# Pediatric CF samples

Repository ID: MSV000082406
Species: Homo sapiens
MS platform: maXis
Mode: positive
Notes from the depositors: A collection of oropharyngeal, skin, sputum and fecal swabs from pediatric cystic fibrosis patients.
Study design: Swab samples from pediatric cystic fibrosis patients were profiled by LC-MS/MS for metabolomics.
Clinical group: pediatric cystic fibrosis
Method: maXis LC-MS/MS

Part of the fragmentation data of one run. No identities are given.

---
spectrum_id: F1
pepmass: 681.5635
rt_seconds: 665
productMz: [283.2608, 284.2650, 337.1047, 338.1052, 365.1346, 366.1391, 678.5360, 679.5487, 681.5610]
I: [0.04, 0.04, 0.23, 0.07, 0.67, 0.20, 0.05, 0.18, 1.00]

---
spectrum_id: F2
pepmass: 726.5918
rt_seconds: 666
productMz: [117.0929, 233.1715, 262.2515, 291.2188, 380.2423, 409.2594, 438.7859, 447.2911, 496.3235, 621.4222, 679.4575, 723.5729, 724.5814, 726.5933]
I: [0.08, 0.08, 0.08, 0.07, 0.10, 0.07, 0.11, 0.12, 0.07, 0.08, 0.11, 0.42, 0.17, 1.00]

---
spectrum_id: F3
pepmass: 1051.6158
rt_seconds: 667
productMz: [194.1182, 203.0490, 361.0308, 373.3008, 407.3847, 514.9502, 584.1531, 634.3867, 639.2184, 772.3571, 950.5153, 1048.7280, 1049.6095, 1051.6154]
I: [0.05, 0.04, 0.05, 0.04, 0.05, 0.04, 0.05, 0.07, 0.05, 0.04, 0.04, 0.04, 0.24, 1.00]

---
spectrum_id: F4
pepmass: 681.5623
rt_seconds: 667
productMz: [283.2626, 284.2649, 337.1036, 338.1064, 365.1350, 366.1375, 678.5491, 679.5521, 681.5621]
I: [0.04, 0.04, 0.36, 0.08, 0.79, 0.20, 0.03, 0.23, 1.00]

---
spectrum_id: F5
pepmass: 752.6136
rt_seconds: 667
productMz: [207.1004, 209.1121, 227.1984, 228.2025, 271.2239, 283.1621, 309.2780, 310.2814, 311.2889, 312.2975, 748.5386, 749.5579, 749.6014, 752.6075]
I: [0.04, 0.04, 0.76, 0.08, 0.07, 0.04, 0.04, 0.06, 0.13, 0.06, 0.04, 0.05, 0.08, 1.00]

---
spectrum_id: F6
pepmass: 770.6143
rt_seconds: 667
productMz: [97.0639, 184.0696, 248.2285, 260.2349, 283.2619, 284.2637, 358.2219, 629.4500, 630.4611, 751.5748, 766.5756, 767.5959, 768.6150, 770.6174]
I: [0.05, 0.05, 0.05, 0.24, 0.06, 0.11, 0.05, 0.06, 0.05, 0.05, 0.05, 0.33, 0.23, 1.00]

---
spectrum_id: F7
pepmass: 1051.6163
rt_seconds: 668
productMz: [176.1289, 245.1336, 247.2501, 297.2448, 302.6981, 420.8876, 529.1280, 647.4140, 680.4711, 700.5342, 727.5204, 1049.5919, 1049.7777, 1051.6196]
I: [0.06, 0.07, 0.08, 0.07, 0.08, 0.07, 0.06, 0.07, 0.06, 0.06, 0.06, 0.16, 0.06, 1.00]

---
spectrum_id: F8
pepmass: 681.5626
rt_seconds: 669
productMz: [283.2632, 284.2641, 285.2672, 337.1036, 338.1047, 365.1351, 366.1382, 367.1461, 678.5391, 679.5493, 681.5634]
I: [0.04, 0.08, 0.05, 0.45, 0.07, 0.84, 0.15, 0.04, 0.04, 0.22, 1.00]

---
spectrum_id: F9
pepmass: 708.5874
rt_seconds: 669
productMz: [151.1136, 227.2013, 228.2037, 310.2842, 311.2922, 312.2984, 313.2992, 338.1036, 365.1336, 366.1360, 367.1401, 643.4280, 706.5029, 708.5802]
I: [0.05, 0.59, 0.09, 0.05, 0.15, 0.11, 0.05, 0.04, 1.00, 0.26, 0.08, 0.04, 0.05, 0.79]

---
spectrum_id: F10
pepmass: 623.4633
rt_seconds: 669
productMz: [120.9881, 125.0951, 211.0942, 248.9667, 249.1079, 311.1818, 395.3667, 396.3716, 487.3226, 563.3719, 621.4548, 621.5131, 621.5504, 623.4675]
I: [0.10, 0.14, 1.00, 0.10, 0.09, 0.10, 0.25, 0.10, 0.11, 0.24, 0.18, 0.15, 0.24, 0.95]

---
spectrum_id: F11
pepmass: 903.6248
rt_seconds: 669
productMz: [117.0914, 157.1234, 175.1313, 215.1466, 233.1703, 244.1671, 447.2885, 795.5446, 900.1499, 900.6418, 901.1445, 901.6231, 901.6649, 903.6301]
I: [0.42, 0.45, 0.50, 0.38, 0.39, 0.40, 0.41, 0.48, 0.75, 0.83, 0.86, 0.42, 0.53, 1.00]

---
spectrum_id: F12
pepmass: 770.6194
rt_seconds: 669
productMz: [117.0899, 149.1366, 209.1192, 211.1699, 260.2354, 264.1809, 283.2621, 284.2603, 337.1107, 496.3220, 589.5367, 767.5953, 768.6180, 770.6161]
I: [0.09, 0.06, 0.08, 0.06, 0.22, 0.06, 0.12, 0.08, 0.09, 0.08, 0.06, 0.42, 0.22, 1.00]

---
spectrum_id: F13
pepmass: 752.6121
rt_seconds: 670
productMz: [107.0915, 125.1324, 157.1039, 177.1132, 227.1999, 228.2048, 311.2933, 312.2953, 353.2305, 411.3673, 437.3008, 749.5489, 750.5966, 752.6078]
I: [0.04, 0.04, 0.04, 0.04, 0.83, 0.17, 0.27, 0.07, 0.04, 0.04, 0.05, 0.04, 0.05, 1.00]

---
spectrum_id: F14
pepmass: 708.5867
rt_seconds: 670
productMz: [227.1983, 228.2055, 311.2952, 312.2986, 365.1338, 366.1381, 706.5316, 708.5826]
I: [0.44, 0.10, 0.10, 0.12, 1.00, 0.13, 0.05, 0.63]

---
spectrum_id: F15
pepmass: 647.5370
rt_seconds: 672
productMz: [122.1057, 283.2639, 312.2884, 319.1898, 333.1733, 337.1035, 363.2634, 364.2654, 365.1425, 588.5153, 644.4972, 645.4628, 645.5214, 647.5350]
I: [0.06, 0.08, 0.07, 0.06, 0.10, 1.00, 0.49, 0.24, 0.08, 0.05, 0.08, 0.39, 0.10, 0.06]

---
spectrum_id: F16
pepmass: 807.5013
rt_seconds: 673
productMz: [283.2603, 284.2620, 309.2802, 337.1020, 338.1075, 493.3853, 494.3884, 495.3945]
I: [0.19, 0.05, 0.05, 0.35, 0.06, 1.00, 0.30, 0.05]

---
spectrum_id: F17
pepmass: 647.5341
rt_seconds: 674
productMz: [233.0738, 333.1657, 337.1024, 363.2665, 364.2719, 644.5090, 645.4686, 647.5375]
I: [0.06, 0.09, 1.00, 0.28, 0.14, 0.04, 0.31, 0.06]

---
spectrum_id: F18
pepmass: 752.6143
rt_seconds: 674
productMz: [189.1636, 227.1981, 228.2004, 283.2578, 309.2709, 310.2751, 311.2901, 353.2221, 748.5628, 749.5765, 750.5074, 750.5871, 752.6089]
I: [0.04, 1.00, 0.11, 0.07, 0.05, 0.04, 0.13, 0.07, 0.09, 0.31, 0.08, 0.17, 0.93]

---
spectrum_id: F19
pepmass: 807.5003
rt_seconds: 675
productMz: [283.2611, 284.2712, 307.2637, 309.2802, 325.2639, 337.1051, 338.0924, 381.2617, 382.2659, 493.3311, 493.3855, 494.3867, 495.3902, 804.5627]
I: [0.25, 0.06, 0.08, 0.14, 0.04, 0.29, 0.06, 0.05, 0.04, 0.05, 1.00, 0.25, 0.06, 0.04]

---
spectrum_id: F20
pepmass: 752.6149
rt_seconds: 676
productMz: [101.0586, 193.1139, 227.1993, 228.2026, 271.2208, 311.2950, 337.1028, 411.2499, 735.5984, 748.5734, 749.5745, 750.5246, 750.5828, 752.6097]
I: [0.05, 0.05, 1.00, 0.19, 0.05, 0.20, 0.05, 0.04, 0.05, 0.13, 0.28, 0.07, 0.13, 0.94]

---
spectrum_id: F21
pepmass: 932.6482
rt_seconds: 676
productMz: [117.0901, 175.1327, 215.1436, 233.1726, 244.1655, 291.2211, 679.4573, 737.5013, 853.5780, 929.1733, 929.6657, 930.1672, 930.6696, 932.6508]
I: [0.29, 0.33, 0.32, 0.18, 0.18, 0.17, 0.25, 0.17, 0.17, 0.48, 1.00, 0.56, 0.24, 0.75]

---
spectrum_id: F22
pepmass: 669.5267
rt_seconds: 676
productMz: [283.2691, 323.2231, 323.2589, 324.2566, 365.1356, 380.2245, 385.1951, 405.3494, 600.4645, 665.5673, 666.5621, 667.5212, 667.5613, 669.5284]
I: [0.07, 0.06, 0.16, 0.06, 0.09, 0.09, 0.08, 0.06, 0.05, 0.07, 0.27, 0.11, 0.14, 1.00]

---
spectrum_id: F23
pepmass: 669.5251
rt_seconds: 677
productMz: [90.9723, 227.2060, 323.2523, 325.1958, 365.1330, 385.1966, 401.2277, 599.4582, 600.4683, 601.4660, 666.5701, 667.5109, 667.5629, 669.5248]
I: [0.06, 0.06, 0.24, 0.07, 0.13, 0.06, 0.07, 0.23, 0.13, 0.07, 0.39, 0.06, 0.14, 1.00]

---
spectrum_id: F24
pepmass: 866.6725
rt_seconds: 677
productMz: [121.0982, 201.1638, 255.1720, 284.2664, 338.1080, 421.3000, 531.7863, 577.3939, 729.4691, 863.0549, 863.6583, 864.5956, 864.6763, 866.6707]
I: [0.07, 0.11, 0.06, 0.08, 0.07, 0.07, 0.06, 0.06, 0.06, 0.06, 0.08, 0.07, 0.13, 1.00]

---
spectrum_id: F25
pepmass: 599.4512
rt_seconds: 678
productMz: [125.0944, 134.1031, 175.1433, 287.2745, 315.1529, 315.1830, 316.1602, 317.1739, 319.1963, 337.1018, 343.2213, 344.2230, 597.4576, 597.4985]
I: [0.14, 0.14, 0.12, 0.12, 1.00, 0.17, 0.13, 0.38, 0.12, 0.16, 0.58, 0.12, 0.12, 0.16]

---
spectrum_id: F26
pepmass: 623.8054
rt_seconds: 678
productMz: [117.0904, 157.1210, 175.1310, 227.1997, 233.1736, 291.2110, 389.2431, 447.2861, 467.3092, 505.3333, 563.3713, 564.3905, 621.4177, 621.5266]
I: [0.40, 0.29, 0.85, 0.81, 0.72, 0.32, 0.46, 0.77, 0.39, 0.87, 0.64, 0.31, 1.00, 0.45]

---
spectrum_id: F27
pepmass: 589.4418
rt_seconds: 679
productMz: [89.0578, 145.1000, 191.0255, 249.1093, 275.1220, 283.2599, 284.2638, 308.2630, 359.2045, 395.3910, 531.3666, 587.4251, 587.5500, 589.4404]
I: [0.03, 0.03, 0.03, 0.03, 0.05, 0.36, 0.07, 0.04, 0.03, 0.03, 0.03, 0.48, 0.05, 1.00]

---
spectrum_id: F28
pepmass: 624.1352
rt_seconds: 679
productMz: [117.0912, 157.1207, 175.1297, 227.1996, 233.1712, 291.2187, 389.2487, 438.2834, 447.2915, 505.3331, 563.3710, 621.4136, 621.5208, 622.4672]
I: [1.00, 0.37, 0.80, 0.45, 0.76, 0.40, 0.33, 0.40, 0.87, 0.58, 0.42, 0.65, 0.53, 0.33]

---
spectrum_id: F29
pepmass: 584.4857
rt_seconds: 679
productMz: [125.0585, 149.0969, 167.1076, 191.1042, 192.1151, 209.1171, 263.2364, 283.2649, 287.2360, 307.2549, 333.2358, 334.2417, 379.2440, 549.4420]
I: [0.28, 0.38, 0.49, 0.24, 0.14, 1.00, 0.15, 0.54, 0.29, 0.13, 0.22, 0.15, 0.35, 0.18]

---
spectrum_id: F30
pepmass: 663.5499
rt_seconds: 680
productMz: [227.1730, 227.1997, 228.2038, 310.2824, 311.2914, 312.2955, 319.1819, 320.1923, 341.1990, 659.4965, 660.4683, 661.4796, 661.5381, 663.5486]
I: [0.02, 0.42, 0.03, 0.07, 0.26, 0.07, 0.05, 0.03, 0.03, 0.03, 0.03, 0.03, 0.07, 1.00]

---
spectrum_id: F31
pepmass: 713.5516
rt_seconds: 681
productMz: [107.0701, 157.1212, 176.1634, 181.0922, 227.1978, 228.2074, 323.2552, 423.3593, 645.4567, 709.5878, 710.5927, 711.5405, 711.5925, 713.5481]
I: [0.06, 0.07, 0.06, 0.07, 0.11, 0.11, 0.14, 0.07, 0.07, 0.25, 0.30, 0.11, 0.16, 1.00]

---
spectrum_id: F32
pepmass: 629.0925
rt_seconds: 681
productMz: [117.0906, 175.1346, 233.1727, 283.2620, 307.2625, 389.2492, 409.2654, 447.2934, 505.3318, 563.3779, 621.4158, 625.5029, 626.4968, 629.0963]
I: [0.31, 0.20, 0.18, 1.00, 0.17, 0.35, 0.18, 0.27, 0.22, 0.20, 0.41, 0.15, 0.23, 0.64]

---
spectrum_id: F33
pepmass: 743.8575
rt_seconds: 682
productMz: [115.0741, 117.0907, 175.1342, 233.1709, 291.2115, 309.2773, 310.2800, 389.2500, 409.2635, 447.2938, 505.3310, 621.4207, 679.4531, 741.5875]
I: [0.15, 0.17, 0.28, 0.23, 0.16, 1.00, 0.18, 0.24, 0.18, 0.17, 0.17, 0.19, 0.15, 0.20]

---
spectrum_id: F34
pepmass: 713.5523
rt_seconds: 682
productMz: [228.1982, 283.2623, 323.2572, 337.1033, 366.1388, 401.2215, 403.2433, 412.3539, 709.5885, 710.5910, 711.5026, 711.5464, 711.5930, 713.5488]
I: [0.15, 0.14, 0.15, 0.14, 0.11, 0.12, 0.11, 0.11, 0.31, 0.51, 0.11, 0.14, 0.18, 1.00]

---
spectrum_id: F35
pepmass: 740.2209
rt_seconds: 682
productMz: [117.0928, 157.1223, 175.1324, 186.1236, 233.1744, 389.2462, 409.2621, 447.2932, 564.3885, 679.4675, 680.4610, 737.5105, 737.6031, 738.5074]
I: [0.76, 0.50, 1.00, 0.32, 0.81, 0.47, 0.44, 0.39, 0.38, 0.55, 0.40, 0.41, 0.73, 0.47]

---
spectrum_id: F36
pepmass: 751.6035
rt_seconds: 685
productMz: [227.1985, 228.2012, 262.2436, 283.2626, 309.2768, 310.2789, 311.2936, 312.2946, 353.2268, 747.5771, 748.5873, 748.6520, 749.6000, 751.6053]
I: [0.48, 0.11, 0.04, 0.04, 0.11, 0.21, 0.23, 0.09, 0.05, 0.05, 0.05, 0.03, 0.09, 1.00]

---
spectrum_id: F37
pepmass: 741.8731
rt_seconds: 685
productMz: [115.0732, 117.0927, 157.1209, 175.1313, 233.1729, 309.2802, 389.2540, 447.2914, 505.3346, 563.3746, 621.4185, 679.4611, 737.4947, 739.5925]
I: [0.38, 0.53, 0.74, 0.96, 0.94, 0.49, 0.57, 0.56, 0.66, 0.46, 0.41, 0.72, 0.41, 1.00]

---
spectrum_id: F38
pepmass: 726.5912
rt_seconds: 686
productMz: [227.2000, 251.1677, 262.2489, 285.2618, 301.1768, 337.1044, 411.2982, 417.2195, 438.2905, 467.2934, 723.5754, 723.6376, 724.5576, 726.5936]
I: [0.05, 0.04, 0.06, 0.05, 0.04, 0.04, 0.06, 0.04, 0.05, 0.04, 0.11, 0.06, 0.09, 1.00]

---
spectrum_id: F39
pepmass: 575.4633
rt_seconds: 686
productMz: [95.0803, 149.0937, 164.9187, 227.1991, 227.2291, 228.2027, 261.1004, 311.2884, 317.2088, 319.2198, 337.1012, 365.1317, 573.3981, 575.4670]
I: [0.06, 0.05, 0.07, 1.00, 0.06, 0.12, 0.05, 0.08, 0.08, 0.27, 0.10, 0.08, 0.06, 0.33]

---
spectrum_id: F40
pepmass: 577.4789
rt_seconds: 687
productMz: [95.0836, 227.1984, 228.2045, 255.2215, 263.1476, 283.3182, 319.2200, 321.2396, 322.2444, 337.1064, 365.1367, 487.3175, 575.4713, 577.4793]
I: [0.13, 1.00, 0.24, 0.11, 0.11, 0.11, 0.29, 0.22, 0.09, 0.13, 0.11, 0.09, 0.50, 0.93]

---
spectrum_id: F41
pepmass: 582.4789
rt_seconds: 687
productMz: [129.0940, 181.1560, 183.1013, 251.2442, 299.1613, 301.1761, 306.1835, 322.2504, 323.2595, 337.1044, 517.3552, 579.4926, 580.4906, 582.4792]
I: [0.16, 0.20, 0.15, 0.17, 0.34, 0.16, 0.16, 0.16, 0.43, 0.16, 0.16, 0.24, 0.27, 1.00]

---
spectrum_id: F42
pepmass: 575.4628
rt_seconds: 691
productMz: [227.2002, 228.2057, 245.2251, 261.1075, 277.2222, 311.2917, 319.2234, 320.2274, 321.2358, 337.1035, 338.1052, 365.1392, 573.4369, 575.4613]
I: [1.00, 0.13, 0.06, 0.05, 0.04, 0.04, 0.51, 0.04, 0.10, 0.14, 0.07, 0.05, 0.08, 0.67]

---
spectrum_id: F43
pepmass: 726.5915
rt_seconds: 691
productMz: [191.0210, 191.1062, 262.2527, 283.2603, 331.2000, 343.2174, 443.2457, 561.3694, 707.6245, 722.5684, 723.5225, 723.5797, 724.5850, 726.5938]
I: [0.09, 0.09, 0.14, 0.10, 0.17, 0.14, 0.12, 0.10, 0.10, 0.11, 0.10, 0.19, 0.19, 1.00]

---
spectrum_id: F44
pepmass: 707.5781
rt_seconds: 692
productMz: [227.1984, 269.2480, 309.2766, 310.2810, 311.2931, 312.2945, 365.1349, 366.1369, 397.2697, 643.4621, 705.5643, 707.5782]
I: [0.16, 0.03, 0.06, 0.07, 0.19, 0.06, 0.50, 0.11, 0.02, 0.04, 0.03, 1.00]

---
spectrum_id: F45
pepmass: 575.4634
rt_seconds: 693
productMz: [121.1021, 227.1994, 227.2397, 228.2041, 233.1108, 236.1444, 291.1931, 319.2238, 321.2368, 337.1046, 365.1372, 573.4091, 573.4666, 575.4618]
I: [0.05, 1.00, 0.06, 0.14, 0.06, 0.05, 0.15, 0.20, 0.08, 0.17, 0.10, 0.07, 0.08, 0.46]

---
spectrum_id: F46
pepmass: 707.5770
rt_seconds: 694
productMz: [115.0749, 227.1991, 309.2786, 310.2782, 311.2923, 312.2958, 365.1343, 366.1411, 367.1371, 643.4746, 705.5153, 707.5780]
I: [0.02, 0.07, 0.06, 0.06, 0.21, 0.06, 0.49, 0.14, 0.02, 0.03, 0.04, 1.00]

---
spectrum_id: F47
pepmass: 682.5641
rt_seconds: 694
productMz: [151.1115, 209.1223, 239.1419, 337.1035, 338.1069, 339.1019, 361.2355, 365.1349, 366.1375, 367.1317, 401.2295, 679.5485, 680.5422, 682.5665]
I: [0.09, 0.04, 0.04, 0.62, 0.20, 0.05, 0.05, 1.00, 0.55, 0.07, 0.21, 0.11, 0.06, 0.86]

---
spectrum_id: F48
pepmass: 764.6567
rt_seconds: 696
productMz: [159.1324, 283.2620, 284.2670, 285.3036, 309.2776, 327.2927, 455.3132, 625.4770, 631.4463, 761.5093, 761.5752, 762.5740, 762.6230, 764.6473]
I: [0.11, 1.00, 0.25, 0.12, 0.33, 0.13, 0.15, 0.14, 0.12, 0.12, 0.19, 0.26, 0.13, 0.26]

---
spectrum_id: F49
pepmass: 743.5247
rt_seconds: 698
productMz: [117.0907, 157.1216, 175.1319, 233.1740, 309.2770, 389.2491, 438.2898, 447.2919, 496.3265, 505.3328, 563.3758, 621.4170, 679.4565, 737.5037]
I: [1.00, 0.54, 0.92, 0.98, 0.73, 0.47, 0.45, 0.68, 0.48, 0.69, 0.47, 0.54, 0.69, 0.51]

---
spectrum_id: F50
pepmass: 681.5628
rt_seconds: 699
productMz: [283.2603, 284.2649, 337.1024, 338.1085, 365.1342, 366.1370, 679.5517, 681.5620]
I: [0.06, 0.05, 0.40, 0.07, 0.80, 0.23, 0.05, 1.00]

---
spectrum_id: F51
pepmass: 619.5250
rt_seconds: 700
productMz: [117.0959, 191.1818, 215.1422, 227.2006, 228.2016, 295.1998, 297.2639, 310.2786, 311.2935, 312.2925, 319.1882, 337.1097, 617.4598, 619.5229]
I: [0.05, 0.04, 0.04, 0.61, 0.11, 0.06, 0.04, 0.06, 0.15, 0.09, 0.05, 0.05, 0.07, 1.00]

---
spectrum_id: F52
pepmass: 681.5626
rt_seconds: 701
productMz: [283.2599, 284.2651, 337.1030, 338.1065, 365.1356, 366.1367, 679.5505, 681.5637]
I: [0.05, 0.08, 0.27, 0.06, 0.79, 0.23, 0.07, 1.00]

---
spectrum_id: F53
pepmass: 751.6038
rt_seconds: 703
productMz: [91.0642, 117.0889, 150.0973, 269.2414, 309.2805, 311.2930, 317.2077, 351.2172, 455.3349, 695.4344, 748.6119, 749.5824, 749.6314, 751.6057]
I: [0.12, 0.16, 0.10, 0.11, 0.12, 0.19, 0.11, 0.19, 0.10, 0.12, 0.43, 0.15, 0.16, 1.00]

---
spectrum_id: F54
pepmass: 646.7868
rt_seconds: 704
productMz: [115.0726, 117.0910, 157.1201, 175.1336, 233.1708, 291.2169, 337.1036, 389.2502, 447.2890, 505.3380, 506.3431, 525.3431, 563.3779, 621.4219]
I: [0.21, 0.49, 0.23, 0.67, 0.24, 0.26, 1.00, 0.35, 0.56, 0.48, 0.22, 0.27, 0.50, 0.39]

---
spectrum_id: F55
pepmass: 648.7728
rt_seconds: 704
productMz: [117.0903, 175.1306, 186.1231, 233.1760, 337.1027, 338.1099, 389.2509, 409.2613, 447.2928, 467.3082, 496.3164, 505.3318, 621.4279, 648.7766]
I: [0.09, 0.08, 0.04, 0.06, 1.00, 0.09, 0.10, 0.05, 0.12, 0.07, 0.05, 0.10, 0.05, 0.16]

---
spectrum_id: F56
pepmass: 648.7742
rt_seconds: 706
productMz: [175.1341, 186.1220, 233.1780, 337.1029, 338.1066, 380.2502, 389.2487, 409.2677, 447.2924, 467.3073, 505.3286, 563.3745, 621.4191, 648.7749]
I: [0.05, 0.06, 0.05, 1.00, 0.07, 0.05, 0.06, 0.05, 0.12, 0.07, 0.06, 0.07, 0.07, 0.12]

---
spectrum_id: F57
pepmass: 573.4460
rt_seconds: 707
productMz: [179.0661, 199.0733, 227.1994, 228.1980, 233.1128, 234.1130, 245.1584, 249.1509, 261.1443, 263.1549, 291.1865, 321.2044, 337.1052, 571.4185]
I: [0.10, 0.10, 0.59, 0.11, 1.00, 0.18, 0.10, 0.10, 0.13, 0.14, 0.27, 0.09, 0.45, 0.14]

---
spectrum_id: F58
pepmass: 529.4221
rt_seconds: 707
productMz: [104.0085, 111.1205, 123.1133, 145.1033, 154.0518, 185.8830, 205.1511, 227.1980, 263.9511, 283.2538, 340.2720, 513.3734, 514.4478, 529.4250]
I: [0.08, 0.07, 0.09, 0.09, 0.08, 0.06, 0.08, 1.00, 0.07, 0.07, 0.06, 0.09, 0.07, 0.18]

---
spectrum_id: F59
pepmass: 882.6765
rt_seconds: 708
productMz: [81.0683, 158.9680, 163.1442, 184.0688, 216.9208, 226.9477, 325.2036, 337.1080, 365.4189, 374.3102, 501.3877, 879.6761, 880.6801, 882.6709]
I: [0.11, 0.14, 0.09, 0.09, 0.11, 0.24, 0.13, 0.14, 0.10, 0.11, 0.10, 0.23, 0.20, 1.00]

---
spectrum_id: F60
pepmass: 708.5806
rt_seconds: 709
productMz: [223.1425, 269.2372, 311.2924, 312.2937, 365.1323, 366.1359, 397.2552, 397.3901, 705.5567, 708.5792]
I: [0.04, 0.04, 0.12, 0.10, 1.00, 0.27, 0.05, 0.05, 0.07, 0.91]

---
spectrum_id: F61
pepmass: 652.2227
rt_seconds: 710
productMz: [337.1036, 338.1063, 648.4332, 648.7739, 649.1041, 649.5352]
I: [1.00, 0.23, 0.04, 0.10, 0.09, 0.04]

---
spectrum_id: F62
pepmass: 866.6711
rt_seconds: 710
productMz: [178.1642, 255.2325, 264.9704, 283.2593, 299.2589, 338.0990, 385.2355, 385.3388, 553.4439, 581.4186, 583.4451, 863.6791, 864.6624, 866.6707]
I: [0.10, 0.53, 0.10, 0.16, 0.13, 0.10, 0.11, 0.12, 0.11, 0.12, 0.13, 0.21, 0.46, 1.00]

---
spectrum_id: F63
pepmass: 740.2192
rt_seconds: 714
productMz: [117.0897, 157.1213, 175.1322, 186.1219, 233.1732, 291.2137, 389.2459, 438.2845, 447.2908, 505.3306, 563.3780, 621.4151, 679.4520, 737.5006]
I: [0.41, 0.35, 0.83, 0.48, 1.00, 0.36, 0.38, 0.31, 0.37, 0.47, 0.25, 0.36, 0.34, 0.47]

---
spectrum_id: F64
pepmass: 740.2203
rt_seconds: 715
productMz: [117.0906, 157.1216, 175.1315, 215.1438, 233.1745, 273.1860, 291.2158, 389.2511, 447.2902, 505.3338, 563.3754, 621.4172, 679.4545, 737.5023]
I: [0.90, 0.43, 0.65, 0.39, 1.00, 0.37, 0.49, 0.36, 0.47, 0.39, 0.42, 0.44, 0.45, 0.57]

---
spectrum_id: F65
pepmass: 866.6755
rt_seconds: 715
productMz: [120.0908, 146.1060, 239.1427, 255.2302, 256.2386, 283.2464, 297.2730, 373.2815, 550.4849, 579.3965, 862.7201, 863.6735, 864.6590, 866.6758]
I: [0.11, 0.13, 0.14, 0.23, 0.13, 0.15, 0.12, 0.11, 0.11, 0.15, 0.12, 0.43, 0.33, 1.00]

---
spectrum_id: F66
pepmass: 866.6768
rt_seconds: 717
productMz: [151.1110, 255.2303, 297.2847, 343.2463, 425.3402, 429.0856, 581.4102, 583.4197, 862.7029, 863.6683, 864.6418, 864.6635, 864.7125, 866.6697]
I: [0.10, 0.27, 0.15, 0.10, 0.09, 0.14, 0.14, 0.10, 0.09, 0.27, 0.17, 0.19, 0.11, 1.00]

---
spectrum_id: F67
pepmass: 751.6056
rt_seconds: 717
productMz: [177.0907, 223.1824, 226.9298, 268.1789, 291.1643, 311.2903, 385.2356, 437.3008, 549.3149, 641.9239, 748.5902, 749.5495, 749.5873, 751.5984]
I: [0.11, 0.10, 0.10, 0.10, 0.10, 0.16, 0.11, 0.13, 0.10, 0.11, 0.26, 0.36, 0.31, 1.00]

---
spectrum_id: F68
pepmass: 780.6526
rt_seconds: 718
productMz: [115.0763, 125.0939, 187.1120, 227.1287, 233.1462, 239.1627, 255.2294, 256.2347, 283.2578, 298.2800, 309.2581, 497.3614, 777.6454, 778.6603]
I: [0.10, 0.13, 0.12, 0.13, 0.12, 0.10, 1.00, 0.20, 0.15, 0.22, 0.10, 0.10, 0.10, 0.10]

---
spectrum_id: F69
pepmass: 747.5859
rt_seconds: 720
productMz: [117.0905, 309.2791, 310.2751, 311.2880, 380.7422, 409.2590, 496.3203, 525.3417, 525.8519, 679.4606, 744.8442, 745.1762, 745.5126, 745.8463]
I: [0.09, 0.58, 0.10, 0.13, 0.09, 0.10, 0.13, 0.10, 0.18, 0.09, 0.80, 0.89, 1.00, 0.29]

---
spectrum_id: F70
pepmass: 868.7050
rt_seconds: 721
productMz: [133.0892, 149.1290, 255.2301, 256.2340, 313.2737, 323.2632, 365.1317, 567.4378, 581.4025, 583.4309, 734.6459, 865.6883, 866.5839, 866.6657]
I: [0.13, 0.13, 1.00, 0.12, 0.11, 0.13, 0.14, 0.12, 0.15, 0.14, 0.16, 0.39, 0.13, 0.77]

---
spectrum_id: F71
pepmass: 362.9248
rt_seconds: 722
productMz: [90.9769, 105.0332, 106.0353, 111.0809, 163.0752, 164.0794, 193.1268, 243.1183, 360.3481, 361.1482, 361.3605]
I: [0.07, 0.84, 0.16, 0.13, 1.00, 0.43, 0.11, 0.11, 0.10, 0.06, 0.11]

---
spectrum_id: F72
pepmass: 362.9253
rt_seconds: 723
productMz: [90.9750, 105.0331, 106.0391, 107.0385, 158.9630, 163.0764, 164.0751, 164.1017, 172.9968, 231.0800, 243.0939, 260.1689, 307.1866, 361.2303]
I: [0.17, 1.00, 0.06, 0.09, 0.07, 0.90, 0.19, 0.09, 0.06, 0.08, 0.22, 0.05, 0.06, 0.06]

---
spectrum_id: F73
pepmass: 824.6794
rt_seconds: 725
productMz: [255.2306, 256.2370, 283.2601, 297.2792, 299.2451, 429.3680, 455.9523, 463.3037, 666.6436, 821.6708, 822.5876, 822.6686, 822.8850, 824.6823]
I: [1.00, 0.37, 0.12, 0.14, 0.10, 0.10, 0.10, 0.10, 0.11, 0.27, 0.12, 0.20, 0.22, 0.35]

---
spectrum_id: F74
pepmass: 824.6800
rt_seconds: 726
productMz: [151.1113, 184.2181, 255.2311, 256.2324, 283.2614, 297.2767, 306.2029, 385.1836, 411.3579, 469.2730, 821.6505, 822.5911, 822.6512, 824.6738]
I: [0.07, 0.07, 1.00, 0.19, 0.21, 0.13, 0.07, 0.08, 0.09, 0.07, 0.12, 0.08, 0.13, 0.15]

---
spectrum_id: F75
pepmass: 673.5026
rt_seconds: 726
productMz: [97.1000, 133.0985, 278.1807, 283.2621, 284.2603, 307.2675, 309.2714, 333.1625, 365.1346, 391.2763, 648.4033, 671.4821, 671.5673, 673.4996]
I: [0.11, 0.09, 0.12, 1.00, 0.19, 0.11, 0.09, 0.12, 0.17, 0.13, 0.08, 0.13, 0.10, 0.80]

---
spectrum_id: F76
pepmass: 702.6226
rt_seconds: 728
productMz: [108.0787, 163.0775, 309.2768, 310.2808, 311.2924, 312.2812, 331.1974, 365.1350, 397.3745, 631.4627, 632.4531, 698.5513, 699.5615, 700.5688]
I: [0.08, 0.08, 1.00, 0.15, 0.39, 0.11, 0.08, 0.25, 0.09, 0.10, 0.07, 0.09, 0.24, 0.10]

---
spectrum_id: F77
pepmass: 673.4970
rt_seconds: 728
productMz: [155.1823, 183.1062, 183.2187, 247.1302, 283.2602, 307.2608, 311.2999, 335.1237, 347.2165, 365.1356, 400.9836, 670.5774, 671.4962, 673.4930]
I: [0.09, 0.11, 0.09, 0.09, 1.00, 0.14, 0.13, 0.09, 0.10, 0.13, 0.08, 0.11, 0.19, 0.34]

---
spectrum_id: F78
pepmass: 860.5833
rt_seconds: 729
productMz: [186.1210, 217.1201, 425.3684, 525.3464, 621.4086, 662.5950, 680.6273, 790.5713, 792.5969, 793.5996, 794.6072, 795.5363, 795.5887, 814.5739]
I: [0.12, 0.07, 0.10, 0.07, 0.07, 0.09, 0.08, 0.06, 1.00, 0.37, 0.11, 0.08, 0.08, 0.07]

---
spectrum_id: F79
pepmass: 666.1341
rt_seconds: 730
productMz: [117.0897, 175.1299, 233.1701, 389.2496, 447.2851, 505.3330, 563.3698, 621.4163, 663.5518, 664.5557]
I: [0.05, 0.06, 0.09, 0.06, 0.05, 0.07, 0.08, 0.08, 1.00, 0.55]

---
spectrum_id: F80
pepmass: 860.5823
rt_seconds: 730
productMz: [173.1276, 209.1527, 233.1733, 421.3391, 447.2878, 496.3374, 554.3570, 661.5889, 792.5946, 793.6040, 794.6068, 814.5705, 853.5898, 858.6619]
I: [0.07, 0.06, 0.07, 0.11, 0.09, 0.08, 0.08, 0.09, 1.00, 0.66, 0.20, 0.13, 0.07, 0.09]

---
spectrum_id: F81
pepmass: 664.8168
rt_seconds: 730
productMz: [115.0746, 137.1053, 157.1185, 175.1317, 233.1734, 311.2897, 365.1338, 367.2637, 389.2450, 447.2970, 448.2921, 505.3340, 563.3787, 621.4247]
I: [0.57, 0.43, 0.52, 1.00, 0.63, 0.53, 0.54, 0.51, 0.85, 0.80, 0.42, 0.44, 0.67, 0.44]

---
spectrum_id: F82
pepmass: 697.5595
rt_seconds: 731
productMz: [163.1490, 199.1514, 217.1523, 255.2480, 265.2589, 337.1046, 411.2886, 631.4684, 631.5457, 632.4601, 666.4777, 695.4413, 695.5747, 697.5571]
I: [0.10, 0.12, 0.10, 0.08, 0.09, 0.08, 0.09, 0.12, 0.08, 0.08, 0.08, 0.08, 0.41, 1.00]

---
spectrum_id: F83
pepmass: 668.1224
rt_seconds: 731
productMz: [157.1199, 244.1692, 342.2213, 365.1343, 389.2502, 409.2615, 447.2885, 505.3322, 506.3423, 603.4043, 664.5540, 665.5642, 666.5651, 668.1167]
I: [0.18, 0.12, 0.17, 0.13, 0.17, 0.17, 0.34, 0.12, 0.13, 0.13, 0.91, 1.00, 0.55, 0.29]

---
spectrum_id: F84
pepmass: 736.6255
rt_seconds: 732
productMz: [117.0946, 175.1318, 184.0715, 251.1588, 255.2315, 283.2645, 291.2195, 297.2744, 349.2627, 505.3342, 602.5087, 733.6037, 734.6230, 736.6226]
I: [0.15, 0.25, 0.21, 0.09, 1.00, 0.28, 0.09, 0.14, 0.08, 0.09, 0.19, 0.17, 0.17, 0.26]

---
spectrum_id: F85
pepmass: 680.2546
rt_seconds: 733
productMz: [283.2613, 284.2693, 337.1035, 338.1081, 365.1345, 366.1398]
I: [0.05, 0.04, 0.42, 0.16, 1.00, 0.23]

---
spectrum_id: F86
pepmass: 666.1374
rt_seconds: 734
productMz: [99.0791, 117.0901, 175.1322, 186.1224, 233.1736, 389.2516, 447.2908, 496.3326, 505.3358, 506.3415, 563.3824, 621.4216, 663.5529, 664.5571]
I: [0.06, 0.10, 0.12, 0.06, 0.18, 0.12, 0.13, 0.07, 0.10, 0.06, 0.12, 0.07, 1.00, 0.53]

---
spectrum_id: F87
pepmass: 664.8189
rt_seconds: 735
productMz: [117.0897, 157.1206, 175.1320, 186.1200, 233.1742, 291.2183, 371.2368, 389.2547, 447.2930, 496.3284, 505.3351, 525.3514, 563.3827, 621.4159]
I: [0.60, 0.50, 0.54, 0.39, 0.89, 0.51, 0.31, 0.44, 0.70, 0.34, 0.53, 0.37, 0.30, 1.00]

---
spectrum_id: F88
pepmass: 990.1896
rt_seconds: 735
productMz: [117.0900, 157.1239, 175.1317, 233.1738, 447.2949, 476.3370, 505.3378, 621.4132, 795.5447, 986.2402, 987.2036, 987.7111, 988.2082, 990.1824]
I: [0.20, 0.20, 0.43, 0.24, 0.23, 0.15, 0.20, 0.19, 0.27, 0.22, 0.61, 0.78, 0.40, 1.00]

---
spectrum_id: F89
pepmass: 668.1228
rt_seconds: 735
productMz: [175.1318, 186.1242, 233.1752, 389.2467, 447.2952, 467.3104, 505.3295, 563.3773, 602.5112, 621.4180, 664.5577, 665.5604, 666.5661, 668.1202]
I: [0.29, 0.32, 0.33, 0.31, 0.67, 0.25, 0.26, 0.26, 0.20, 0.31, 1.00, 0.95, 0.56, 0.47]

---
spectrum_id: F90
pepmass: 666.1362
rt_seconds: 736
productMz: [117.0895, 175.1317, 215.1452, 233.1732, 273.1830, 291.2162, 389.2494, 447.2909, 467.8142, 505.3358, 563.3773, 621.4162, 663.5510, 664.5567]
I: [0.15, 0.22, 0.12, 0.25, 0.12, 0.11, 0.21, 0.25, 0.10, 0.18, 0.11, 0.20, 1.00, 0.77]

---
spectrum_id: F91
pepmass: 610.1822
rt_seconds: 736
productMz: [167.0553, 221.0824, 239.0944, 266.9976, 285.0112, 299.0604, 309.2775, 344.9779, 355.0695, 356.0682, 357.0705, 373.0825, 401.9833, 418.9929]
I: [0.28, 0.20, 0.66, 0.16, 0.23, 0.61, 0.67, 0.17, 1.00, 0.37, 0.30, 0.18, 0.17, 0.23]
